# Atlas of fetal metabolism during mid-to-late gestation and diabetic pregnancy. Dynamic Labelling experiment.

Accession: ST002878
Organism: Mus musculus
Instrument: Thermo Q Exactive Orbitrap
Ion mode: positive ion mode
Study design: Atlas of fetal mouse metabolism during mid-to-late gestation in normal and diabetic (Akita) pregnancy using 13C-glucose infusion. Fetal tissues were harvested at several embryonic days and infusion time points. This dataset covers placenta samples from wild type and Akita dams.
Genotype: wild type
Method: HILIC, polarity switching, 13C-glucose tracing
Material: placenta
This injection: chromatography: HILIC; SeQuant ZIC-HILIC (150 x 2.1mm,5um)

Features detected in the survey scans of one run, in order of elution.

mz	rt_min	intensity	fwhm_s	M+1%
252.0246	17.24	1.8e4	203	-
292.8753	17.24	6.4e3	61	-
112.1163	17.24	5.6e3	201	-
300.8843	17.24	5.0e3	212	-
265.9178	17.24	4.3e3	112	-
445.1186	17.24	3.3e3	51	-
183.9390	17.24	3.3e3	17	-
279.1006	17.24	2.7e3	31	-
466.8273	17.29	7.7e3	132	-
119.0856	17.29	7.3e3	58	-
332.1845	17.29	3.4e3	54	-
137.0708	17.29	3.2e3	125	-
168.1017	17.29	2.9e3	61	-
142.9480	17.35	1.2e4	212	-
266.9141	17.35	1.2e4	159	-
193.1584	17.35	4.6e3	275	-
81.0259	17.35	4.1e3	139	-
158.0964	17.35	3.3e3	31	-
185.9402	17.35	3.3e3	34	-
204.1225	17.35	2.8e3	75	-
112.1084	17.41	6.6e3	75	-
116.1071	17.41	3.6e3	78	-
118.0820	17.41	2.8e3	44	-
444.8455	17.46	1.0e4	206	-
439.8398	17.46	4.4e3	17	-
164.9204	17.46	3.7e3	78	-
135.0763	17.46	3.7e3	172	-
255.0685	17.46	3.1e3	58	-
214.1794	17.46	2.6e3	41	-
88.0761	17.52	1.0e5	31	-
400.8559	17.52	1.4e4	225	-
460.8217	17.52	8.7e3	317	-
544.8040	17.52	5.2e3	222	-
244.1327	17.52	3.8e3	48	-
102.1281	17.52	3.4e3	72	-
197.1169	17.52	3.0e3	78	-
87.0445	17.52	2.5e3	20	-
169.1334	17.58	4.1e3	281	-
212.1175	17.58	3.3e3	41	-
166.9747	17.64	2.5e4	297	-
